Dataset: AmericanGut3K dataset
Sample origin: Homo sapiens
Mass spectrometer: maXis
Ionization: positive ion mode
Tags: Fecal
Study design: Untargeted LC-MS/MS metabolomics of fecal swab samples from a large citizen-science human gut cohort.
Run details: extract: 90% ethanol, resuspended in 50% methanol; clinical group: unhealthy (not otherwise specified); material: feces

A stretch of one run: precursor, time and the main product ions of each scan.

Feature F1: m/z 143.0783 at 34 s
# m/z, Rel. Int.
143.0811, 999
115.0486, 138
133.9842, 129
113.9622, 101
84.9585, 98
135.0407, 53

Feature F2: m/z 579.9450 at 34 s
# m/z, Rel. Int.
488.8824, 999
386.8442, 140
561.9312, 138
384.0351, 121
257.9634, 104
416.4431, 101
371.8407, 95
132.1004, 93
136.0581, 93
387.8501, 93
462.9087, 90
124.9879, 87
317.1241, 87
414.8392, 79

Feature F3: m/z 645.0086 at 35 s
# m/z, Rel. Int.
645.0144, 999
266.9355, 226
336.7816, 188
362.9868, 176
622.0223, 170
121.0662, 163
623.0310, 157
368.0214, 151
460.0917, 151
400.4836, 144
515.0958, 144
539.4147, 144
481.0703, 138
504.5218, 132

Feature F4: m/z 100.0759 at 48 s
# m/z, Rel. Int.
100.0750, 999
83.0569, 95

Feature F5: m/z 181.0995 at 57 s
# m/z, Rel. Int.
181.0956, 999
163.0834, 299
139.9630, 174
147.9946, 91
159.9689, 88
163.0106, 88
178.9884, 63
119.0598, 57
177.9845, 57
97.9654, 46

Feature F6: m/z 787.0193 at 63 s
# m/z, Rel. Int.
622.0291, 999
621.9566, 170
623.0365, 146
530.8885, 72
478.0066, 57
455.9868, 51
249.0873, 47
268.9871, 43
402.9836, 43
168.0341, 42
539.9968, 42
475.9940, 41
391.9695, 40
542.0023, 40

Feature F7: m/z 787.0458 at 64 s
# m/z, Rel. Int.
622.0294, 999
623.0242, 170
621.9581, 109
540.0077, 102
402.9876, 71
243.9381, 55
413.9705, 53
249.0871, 52
530.9144, 48
622.9536, 48
186.9640, 45
285.2897, 42
556.4271, 39
573.9894, 33

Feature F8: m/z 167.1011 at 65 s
# m/z, Rel. Int.
120.0799, 999
121.0825, 151
149.0588, 40
131.0478, 40
103.0531, 24

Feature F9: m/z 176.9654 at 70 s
# m/z, Rel. Int.
125.0167, 999
147.9713, 904
119.0497, 761
127.0856, 714
151.0121, 714
84.9563, 642
116.0699, 642
102.0152, 595
170.9780, 595
128.9492, 476
95.0818, 428
167.0190, 428

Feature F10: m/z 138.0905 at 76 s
# m/z, Rel. Int.
138.0910, 999
124.0279, 76
99.0013, 70
122.0815, 60
122.0510, 54
116.9651, 49
120.0339, 47

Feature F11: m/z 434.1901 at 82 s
# m/z, Rel. Int.
434.1886, 999
323.1566, 139
372.0245, 136
392.1914, 123
127.0840, 120
201.0796, 107
302.9964, 99
216.9132, 97
175.0295, 76
257.1968, 73
364.7936, 68
217.1031, 65
198.0389, 63
244.0403, 63

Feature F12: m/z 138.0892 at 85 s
# m/z, Rel. Int.
138.0891, 999
81.0325, 94
116.0054, 88
118.9411, 75

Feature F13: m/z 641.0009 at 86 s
# m/z, Rel. Int.
628.6697, 999
271.0406, 856
334.9364, 856
400.8073, 799
408.0031, 685
497.7630, 685
561.9825, 657
394.4588, 628
460.4526, 628
467.5068, 599
559.0208, 599
434.7986, 571
443.2013, 514
394.8966, 485

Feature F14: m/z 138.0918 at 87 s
# m/z, Rel. Int.
138.0903, 999
123.5213, 119
106.9527, 73

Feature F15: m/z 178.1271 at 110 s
# m/z, Rel. Int.
178.1244, 999
119.0513, 590
91.0553, 201
104.0080, 79
131.0012, 65
132.9970, 65
150.0105, 60
112.9916, 54
135.9445, 51

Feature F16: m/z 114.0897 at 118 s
# m/z, Rel. Int.
114.0903, 999
90.9466, 90
108.9583, 78
101.9450, 51

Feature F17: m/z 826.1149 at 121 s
# m/z, Rel. Int.
622.0248, 999
188.0714, 180
623.0256, 152
205.0976, 147
146.0587, 77
331.9540, 59
540.0180, 59
469.0822, 58
477.9904, 58
558.0137, 55
189.0673, 45
413.9770, 45
455.8233, 44
465.9079, 42

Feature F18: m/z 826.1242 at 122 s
# m/z, Rel. Int.
622.0272, 999
205.0959, 300
623.0450, 111
188.0684, 106
540.0023, 95
206.1009, 84
477.9897, 70
248.9178, 66
805.9448, 47
189.0747, 44
747.6901, 41
547.0553, 37
683.5294, 37
312.9244, 36

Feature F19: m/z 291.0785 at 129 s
# m/z, Rel. Int.
289.0899, 999
291.0790, 177
221.0716, 146
177.0391, 75
216.9957, 75
117.0128, 69
273.1845, 63
109.0629, 60
232.0460, 60
190.9391, 58
197.0419, 58
231.0854, 56
181.0320, 54
150.0556, 52

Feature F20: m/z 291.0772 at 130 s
# m/z, Rel. Int.
289.0887, 999
291.0768, 378
231.0829, 114
230.0544, 70
177.0400, 66
288.9713, 64
217.1020, 58
90.0649, 51
265.0437, 51
136.0746, 49
144.1011, 49
200.0874, 48
221.0715, 46
222.0178, 46

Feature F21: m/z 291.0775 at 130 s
# m/z, Rel. Int.
289.0863, 999
231.0822, 87
182.0795, 69
86.0961, 43
213.0351, 39
159.0282, 38
173.0709, 37
239.0249, 36
204.0814, 34
115.0103, 33
169.1342, 31
227.1253, 30
194.7858, 29
288.8400, 29

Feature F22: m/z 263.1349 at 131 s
# m/z, Rel. Int.
261.1292, 999
263.1346, 299
141.0645, 50
252.8947, 41
149.1307, 38
166.0363, 36
178.9397, 34
196.9316, 31
195.0524, 28
86.0942, 27
123.0542, 26
244.1209, 25
134.0573, 23
148.1191, 23

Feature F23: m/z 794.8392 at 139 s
# m/z, Rel. Int.
794.8414, 999
652.7960, 254
730.8876, 234
528.8735, 151
787.8340, 149
664.3404, 135
653.8004, 125
634.7811, 119
292.9209, 103
374.9242, 103
786.8649, 89
511.8783, 87
403.2871, 79
467.7867, 79

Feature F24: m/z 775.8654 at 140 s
# m/z, Rel. Int.
757.8555, 999
775.8655, 839
766.8593, 696
758.3539, 328
748.8450, 321
767.3582, 289
745.8614, 274
510.8667, 250
652.7866, 232
634.7830, 221
92.0691, 217
737.3433, 175
648.3650, 158
758.8529, 156

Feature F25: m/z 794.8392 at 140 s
# m/z, Rel. Int.
794.8351, 999
652.7922, 192
730.8824, 141
528.8835, 129
166.8666, 109
551.7202, 107
731.3934, 77
656.7877, 72
664.3404, 70
788.3796, 66
374.9783, 65
480.8184, 65
431.9395, 59
401.9435, 56

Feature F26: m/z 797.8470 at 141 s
# m/z, Rel. Int.
794.8373, 999
795.3397, 359
652.7900, 293
730.8783, 222
528.8702, 120
731.3865, 115
743.8531, 100
731.8978, 96
524.8828, 83
542.8806, 73
795.8492, 68
569.7292, 58
619.8693, 56
787.3488, 56

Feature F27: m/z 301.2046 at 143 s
# m/z, Rel. Int.
283.1746, 999
133.0845, 325
89.0587, 268
284.1763, 155
177.1108, 83
90.0621, 33
195.1236, 27
285.1806, 26
134.0889, 20

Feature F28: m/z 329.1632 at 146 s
# m/z, Rel. Int.
103.0380, 999
265.1271, 794
311.1314, 661
103.0750, 211
191.0904, 203
147.0632, 173
266.1291, 116
235.1147, 95
104.0414, 84
207.1245, 68
312.1353, 67
163.0965, 58
89.0609, 51
209.1001, 44

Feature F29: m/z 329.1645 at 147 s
# m/z, Rel. Int.
103.0378, 999
265.1273, 887
311.1345, 659
191.0895, 390
147.0645, 224
266.1324, 172
207.1242, 128
163.0932, 126
89.0578, 112
133.0894, 111
312.1396, 92
164.0997, 91
236.1199, 84
235.1168, 77

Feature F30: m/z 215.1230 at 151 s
# m/z, Rel. Int.
215.1222, 999
188.0894, 111
182.0175, 105
140.9997, 93
105.0024, 82
192.0439, 76
91.0555, 70
141.1095, 67
198.1854, 61
210.0858, 61
176.0300, 53

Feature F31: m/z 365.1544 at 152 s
# m/z, Rel. Int.
365.1552, 999
363.1645, 371
182.0763, 160
150.0618, 87
363.2026, 75
323.1162, 73
347.1494, 70
168.0616, 68
135.0700, 66
344.0329, 63
297.1805, 60
218.1105, 58
281.1036, 54
136.0478, 53

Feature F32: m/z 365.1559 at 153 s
# m/z, Rel. Int.
363.1618, 999
365.1586, 437
305.1550, 76
182.0838, 29

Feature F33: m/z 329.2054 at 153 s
# m/z, Rel. Int.
89.0588, 999
133.0851, 869
327.2007, 818
177.1112, 396
134.0881, 98
90.0610, 88
221.1356, 87
239.1487, 80
283.1718, 64
178.1160, 44
107.0703, 38
222.1403, 35
87.0432, 32
135.0910, 26

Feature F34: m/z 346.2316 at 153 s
# m/z, Rel. Int.
327.2004, 999
89.0589, 479
133.0851, 400
328.2044, 313
177.1105, 161
344.2269, 89
221.1356, 45
239.1484, 44
329.2071, 43
283.1742, 43
134.0881, 28
178.1147, 27
222.1408, 25

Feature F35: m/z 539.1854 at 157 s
# m/z, Rel. Int.
276.1360, 999
106.0629, 706
335.1208, 619
495.1936, 597
248.1368, 575
215.0865, 565
419.2387, 543
430.2075, 543
290.1000, 521
220.0851, 500
124.9990, 478
291.1237, 467
467.2117, 402
232.0691, 369

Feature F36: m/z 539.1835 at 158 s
# m/z, Rel. Int.
539.1777, 999
495.1964, 248
419.2301, 236
106.0658, 197
353.1369, 197
288.1324, 180
248.1423, 165
305.1630, 141
315.0479, 129
89.0575, 126
298.1546, 114
430.2165, 114
274.1074, 111
115.0792, 105

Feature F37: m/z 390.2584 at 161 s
# m/z, Rel. Int.
371.2267, 999
133.0846, 365
89.0591, 340
372.2315, 207
177.1112, 179
388.2536, 161
221.1375, 55
373.2322, 39
283.1727, 34
327.2020, 24
178.1156, 24

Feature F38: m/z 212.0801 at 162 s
# m/z, Rel. Int.
212.0826, 999
183.0758, 291
161.0630, 126
139.0509, 119
174.0748, 112
126.0444, 104
146.0408, 97
148.0566, 86
89.0610, 68
154.0744, 67
155.1041, 61
183.1411, 61
124.0721, 58
118.0140, 56

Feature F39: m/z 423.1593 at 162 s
# m/z, Rel. Int.
421.1680, 999
363.1604, 224
423.1622, 97
364.1674, 44
305.1542, 26

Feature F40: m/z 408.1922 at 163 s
# m/z, Rel. Int.
408.1906, 999
349.1817, 562
350.1841, 103
344.9940, 29

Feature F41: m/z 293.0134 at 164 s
# m/z, Rel. Int.
293.0145, 999
120.0795, 82
271.0363, 76
193.1316, 70
141.0231, 68
226.1440, 68
291.0868, 68
86.0978, 64
209.0712, 62
247.0919, 60
81.0172, 56
169.0929, 56
287.9980, 54
85.0314, 51

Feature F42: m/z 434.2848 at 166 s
# m/z, Rel. Int.
415.2535, 999
432.2804, 358
89.0590, 352
133.0850, 350
416.2576, 219
177.1113, 190
417.2587, 70
221.1378, 68
134.0883, 45
327.1984, 38
178.1163, 32
371.2252, 31
265.1629, 30
434.2856, 24

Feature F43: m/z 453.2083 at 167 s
# m/z, Rel. Int.
453.2096, 999
451.2156, 106
133.0839, 50
261.1321, 30
451.1426, 28
327.2054, 25
147.1118, 22
451.2643, 22
252.0818, 21
289.1894, 20
305.1502, 20
308.9731, 20
354.9375, 19
296.1551, 18

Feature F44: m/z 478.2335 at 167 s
# m/z, Rel. Int.
478.2290, 999
415.2570, 232
133.0846, 218
177.1122, 145
459.2772, 122
186.0739, 99
123.1149, 96
443.0368, 96
208.9122, 93
459.1718, 93
303.0486, 90
371.1338, 90
271.1354, 87
333.1035, 84

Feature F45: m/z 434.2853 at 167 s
# m/z, Rel. Int.
415.2534, 999
432.2800, 359
133.0851, 332
89.0590, 268
416.2574, 252
177.1112, 194
221.1366, 72
417.2580, 69
265.1631, 31
327.2012, 31
371.2268, 29
134.0888, 26
434.2855, 21
309.1893, 20

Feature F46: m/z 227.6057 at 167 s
# m/z, Rel. Int.
205.0893, 999
183.0775, 473
161.0638, 432
163.0279, 370
207.0514, 291
174.0746, 211
154.0259, 144
181.9445, 120
166.0490, 118
205.0373, 115
189.0347, 106
135.0519, 101
145.0106, 101
139.0480, 98

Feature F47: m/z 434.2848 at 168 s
# m/z, Rel. Int.
415.2534, 999
432.2800, 347
133.0851, 340
89.0590, 250
416.2569, 243
177.1113, 193
221.1372, 67
417.2577, 39
371.2260, 33
134.0885, 31
327.1996, 29
265.1620, 27

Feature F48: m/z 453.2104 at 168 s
# m/z, Rel. Int.
451.2146, 999
453.2143, 128
393.2107, 116

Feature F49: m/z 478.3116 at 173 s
# m/z, Rel. Int.
459.2794, 999
476.3061, 573
133.0850, 374
89.0590, 320
460.2829, 229
177.1111, 215
221.1375, 64
461.2844, 51
265.1640, 35
478.3085, 29
134.0895, 28
371.2252, 28
415.2530, 26
309.1922, 22

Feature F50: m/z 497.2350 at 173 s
# m/z, Rel. Int.
497.2365, 999
133.0866, 89
495.2384, 58
155.0663, 35
177.1181, 24
89.0581, 24
414.0495, 20
139.1207, 20
87.0464, 19
263.0800, 18
293.1070, 17
134.0570, 17
253.0745, 17
334.1544, 17

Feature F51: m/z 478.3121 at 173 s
# m/z, Rel. Int.
459.2796, 999
476.3064, 587
133.0850, 370
89.0589, 300
460.2831, 250
177.1114, 218
221.1374, 72
461.2859, 45
265.1634, 38
415.2536, 33
371.2272, 30
478.3118, 28
134.0888, 23
327.2017, 20

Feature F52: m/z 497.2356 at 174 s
# m/z, Rel. Int.
495.2403, 999
497.2370, 534
437.2339, 172
438.2367, 33

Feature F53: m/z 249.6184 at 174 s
# m/z, Rel. Int.
227.1030, 999
183.0785, 782
205.0887, 602
161.0659, 330
233.0663, 311
152.0573, 299
189.0419, 283
207.0575, 268
163.0291, 259
145.0142, 236
174.0706, 228
181.0433, 228
215.0601, 197
225.0635, 193

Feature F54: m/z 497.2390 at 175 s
# m/z, Rel. Int.
495.2407, 999
437.2351, 129
497.2370, 83
438.2378, 27

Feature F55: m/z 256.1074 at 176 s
# m/z, Rel. Int.
256.1091, 999
205.0886, 274
161.0638, 172
185.0679, 135
167.1572, 126
169.0546, 108
155.0498, 105
132.9011, 101
192.0648, 101
139.0531, 95
186.1809, 92
189.0451, 92
154.9851, 86
117.0387, 77

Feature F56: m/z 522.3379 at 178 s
# m/z, Rel. Int.
503.3063, 999
520.3325, 918
133.0851, 480
89.0589, 437
177.1112, 234
504.3110, 184
505.3137, 58
221.1375, 54
265.1628, 48
522.3391, 47
309.1908, 36
87.0433, 32
459.2801, 28
131.0689, 27

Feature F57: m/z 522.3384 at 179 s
# m/z, Rel. Int.
503.3060, 999
520.3332, 902
133.0851, 448
89.0589, 446
504.3092, 242
177.1115, 215
221.1369, 53
522.3384, 53
505.3115, 52
265.1630, 46
309.1899, 32
134.0878, 28
415.2514, 28
87.0433, 24

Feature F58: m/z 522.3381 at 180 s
# m/z, Rel. Int.
503.3057, 999
520.3326, 928
133.0851, 441
89.0590, 403
177.1120, 227
504.3091, 221
221.1387, 64
522.3391, 45
505.3110, 39
459.2773, 36
87.0429, 31
309.1873, 30
353.2130, 27
134.0881, 25

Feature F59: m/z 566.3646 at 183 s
# m/z, Rel. Int.
564.3589, 999
547.3327, 645
133.0850, 320
89.0592, 284
548.3348, 155
177.1109, 133
566.3621, 60
221.1366, 45
549.3375, 39
87.0430, 30
134.0880, 23
309.1941, 22
265.1635, 21

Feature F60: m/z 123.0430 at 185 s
# m/z, Rel. Int.
123.0436, 999
79.0543, 599

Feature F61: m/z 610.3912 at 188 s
# m/z, Rel. Int.
608.3846, 999
591.3579, 438
133.0854, 258
89.0589, 248
592.3613, 138
177.1109, 91
610.3898, 68
221.1365, 29
593.3624, 25
265.1635, 21
87.0432, 20

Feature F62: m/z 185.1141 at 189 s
# m/z, Rel. Int.
185.1134, 999
163.1115, 109
138.0893, 103
127.1010, 86
168.0964, 55
176.0267, 47
114.9670, 37

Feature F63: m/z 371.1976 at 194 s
# m/z, Rel. Int.
89.0585, 999
133.0846, 418
90.0612, 224
111.0433, 222
287.1429, 171
296.1497, 167
252.1275, 137
177.1129, 135
100.0485, 116
305.1521, 116
208.1040, 114
263.1394, 110
347.1642, 110
349.1907, 108

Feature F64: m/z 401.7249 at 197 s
# m/z, Rel. Int.
393.2112, 999
89.0585, 781
133.0845, 476
349.1836, 345
252.1277, 305
393.7124, 241
274.1364, 219
382.2195, 203
99.0419, 201
177.1122, 196
230.1166, 181
382.7225, 170
111.0421, 159
87.0411, 141

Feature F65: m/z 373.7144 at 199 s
# m/z, Rel. Int.
89.0593, 999
133.0851, 645
144.0760, 530
166.0885, 486
177.1120, 372
188.1017, 306
210.1161, 213
87.0421, 130
221.1316, 129
134.0865, 125
232.1304, 111
90.0616, 88
103.0362, 68
199.1244, 66

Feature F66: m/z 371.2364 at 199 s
# m/z, Rel. Int.
89.0588, 999
133.0851, 826
177.1116, 450
221.1378, 237
166.0895, 213
155.0984, 201
199.1248, 189
144.0764, 178
362.2231, 170
124.0790, 160
102.0686, 118
188.1026, 110
243.1513, 95
80.0544, 93

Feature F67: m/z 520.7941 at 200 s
# m/z, Rel. Int.
512.2841, 999
89.0594, 887
501.2912, 610
512.7853, 511
133.0852, 376
501.7909, 269
177.1115, 249
173.0784, 222
349.1817, 207
87.0422, 193
393.2075, 190
199.0960, 188
287.1446, 182
513.2868, 173

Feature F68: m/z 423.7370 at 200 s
# m/z, Rel. Int.
415.2231, 999
133.0853, 802
89.0582, 764
404.2343, 376
252.1244, 313
177.1085, 296
274.1353, 291
87.0438, 279
415.7289, 227
393.2202, 171
144.0740, 153
99.0437, 150
230.1129, 144
412.7392, 137

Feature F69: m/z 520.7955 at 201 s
# m/z, Rel. Int.
512.2814, 999
89.0584, 864
133.0837, 755
501.2928, 558
177.1108, 497
512.7842, 412
393.2107, 280
261.1305, 277
349.1843, 274
239.1474, 227
513.2818, 221
501.7899, 195
305.1610, 183
490.2729, 183

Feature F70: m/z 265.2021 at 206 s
# m/z, Rel. Int.
265.2033, 999
244.1796, 316
235.1747, 267
207.1622, 78
198.1538, 58
256.1954, 35
205.1635, 32
214.1687, 28
206.1664, 18
88.0760, 18
236.1784, 18
126.0898, 16
245.1791, 15
161.1335, 14

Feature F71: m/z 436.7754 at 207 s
# m/z, Rel. Int.
133.0853, 999
89.0590, 984
177.1119, 652
221.1390, 318
199.1250, 262
155.0982, 238
435.2211, 223
144.0763, 159
428.2613, 155
188.1015, 143
166.0905, 138
243.1525, 86
210.1169, 75
168.1076, 72

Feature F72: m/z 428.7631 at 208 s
# m/z, Rel. Int.
89.0588, 999
133.0853, 847
177.1112, 502
155.0976, 287
221.1369, 199
199.1246, 174
102.0658, 149
124.0799, 137
80.0542, 91
131.0682, 91
146.0941, 69
134.0835, 56
353.2167, 46
87.0437, 44

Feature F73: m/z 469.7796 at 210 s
# m/z, Rel. Int.
89.0588, 999
133.0848, 904
461.2656, 561
188.1032, 510
177.1110, 484
450.2752, 314
166.0908, 302
144.0760, 290
210.1161, 258
461.7696, 245
232.1304, 199
199.1243, 193
458.7903, 159
254.1382, 124

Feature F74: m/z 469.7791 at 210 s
# m/z, Rel. Int.
133.0850, 999
89.0588, 859
177.1109, 675
461.2670, 630
188.1027, 336
166.0901, 281
210.1139, 260
450.2747, 222
254.1441, 198
232.1302, 196
461.7696, 193
144.0771, 153
458.7873, 151
221.1385, 150

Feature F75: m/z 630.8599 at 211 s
# m/z, Rel. Int.
622.3488, 999
622.8504, 556
133.0848, 466
89.0588, 360
619.8684, 315
623.3528, 266
620.3707, 254
611.3555, 218
177.1115, 167
611.8584, 146
620.8751, 140
437.2330, 110
481.2630, 96
393.2098, 87

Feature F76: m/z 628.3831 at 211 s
# m/z, Rel. Int.
622.3481, 999
89.0590, 634
133.0850, 610
622.8497, 431
619.8692, 396
620.3700, 329
611.3585, 314
437.2331, 308
611.8636, 277
177.1123, 230
393.2117, 180
305.1569, 177
623.3461, 177
481.2614, 150

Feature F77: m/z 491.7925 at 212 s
# m/z, Rel. Int.
133.0846, 999
89.0592, 836
483.2815, 716
177.1127, 580
483.7816, 477
232.1298, 392
166.0892, 388
188.1034, 383
210.1158, 366
480.8025, 285
254.1431, 278
144.0768, 271
221.1373, 200
481.3021, 164

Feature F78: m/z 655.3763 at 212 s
# m/z, Rel. Int.
644.3616, 999
652.3434, 795
644.8630, 747
133.0851, 716
652.8643, 632
89.0589, 563
653.3655, 461
645.3644, 304
177.1112, 252
437.2351, 210
481.2605, 178
525.2877, 159
261.1318, 152
305.1534, 149

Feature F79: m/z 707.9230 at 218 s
# m/z, Rel. Int.
133.0854, 999
707.9261, 639
89.0594, 620
699.4120, 330
699.9118, 205
177.1110, 201
349.1806, 181
525.2847, 153
569.3162, 146
87.0418, 140
393.2077, 136
437.2325, 130
481.2643, 129
283.1712, 117

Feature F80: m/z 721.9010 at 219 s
# m/z, Rel. Int.
721.8952, 999
719.4091, 520
718.9062, 489
710.4031, 420
710.9020, 363
718.3856, 300
89.0588, 282
133.0846, 240
711.4049, 146
719.9147, 143
481.2605, 127
177.1100, 113
437.2367, 100
525.2903, 92

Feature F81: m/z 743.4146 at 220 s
# m/z, Rel. Int.
743.4061, 999
740.9233, 532
732.4146, 330
741.4214, 313
740.3963, 230
732.9184, 230
133.0854, 180
89.0595, 167
481.2599, 77
177.1110, 76
349.1832, 67
733.4169, 66
437.2355, 65
393.2101, 61

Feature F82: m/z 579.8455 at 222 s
# m/z, Rel. Int.
133.0849, 999
89.0590, 731
579.8455, 719
177.1109, 646
571.3297, 450
193.0491, 299
571.8354, 234
563.2704, 225
221.1369, 198
577.3693, 176
254.1416, 170
569.3610, 166
568.8582, 161
265.1653, 133

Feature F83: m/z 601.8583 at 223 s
# m/z, Rel. Int.
601.8593, 999
133.0842, 690
89.0591, 689
593.3448, 641
177.1115, 498
590.8701, 381
599.3792, 270
599.8796, 244
593.8466, 236
591.3732, 225
221.1359, 218
254.1422, 200
144.0777, 168
166.0889, 150

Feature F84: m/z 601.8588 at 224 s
# m/z, Rel. Int.
133.0849, 999
601.8622, 875
89.0589, 775
593.3475, 452
593.8485, 406
177.1113, 319
232.1288, 303
599.8851, 264
591.3695, 206
254.1419, 198
590.8690, 198
591.8674, 197
210.1166, 192
221.1377, 187

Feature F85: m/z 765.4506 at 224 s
# m/z, Rel. Int.
133.0846, 999
89.0593, 650
762.9404, 516
763.4434, 492
177.1107, 345
762.4096, 335
763.9415, 214
754.4427, 191
754.9277, 173
755.4238, 170
327.2013, 159
87.0452, 142
371.2225, 130
283.1745, 125

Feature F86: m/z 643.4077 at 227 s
# m/z, Rel. Int.
89.0592, 999
133.0853, 802
643.4097, 661
177.1111, 429
637.3785, 392
634.8940, 350
635.3918, 310
635.8904, 154
637.8802, 138
134.0901, 130
221.1402, 117
131.0677, 103
626.3871, 101
188.1021, 95

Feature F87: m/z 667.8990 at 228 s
# m/z, Rel. Int.
667.8990, 999
89.0581, 742
133.0844, 732
665.4205, 473
665.9236, 426
659.3904, 417
656.9101, 359
177.1116, 348
657.4141, 317
193.0502, 307
659.8865, 266
651.3208, 173
178.1136, 158
221.1355, 154

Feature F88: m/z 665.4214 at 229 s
# m/z, Rel. Int.
133.0847, 999
665.4254, 891
89.0598, 579
177.1098, 422
659.3796, 303
656.9008, 275
193.0487, 220
657.3851, 197
657.9154, 180
124.0805, 174
221.1373, 153
80.0546, 148
232.1327, 146
663.3372, 136

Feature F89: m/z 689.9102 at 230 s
# m/z, Rel. Int.
689.9142, 999
133.0851, 821
687.4312, 611
687.9340, 610
89.0590, 455
177.1096, 304
681.3944, 265
678.9254, 260
679.4308, 198
254.1452, 167
166.0881, 160
221.1402, 153
679.9253, 131
681.8926, 120

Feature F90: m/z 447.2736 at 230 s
# m/z, Rel. Int.
133.0849, 999
89.0588, 899
102.0680, 419
177.1113, 388
155.0987, 302
80.0541, 291
146.0946, 285
124.0801, 251
111.0729, 158
199.1254, 140
144.0788, 105
164.1014, 103
430.3285, 103
221.1385, 100

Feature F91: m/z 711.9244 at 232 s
# m/z, Rel. Int.
711.9240, 999
709.4423, 677
133.0851, 583
89.0594, 517
709.9532, 382
700.9338, 302
177.1131, 254
703.4144, 218
193.0489, 158
701.4357, 137
704.4161, 125
703.9031, 116
237.0737, 101
221.1384, 88
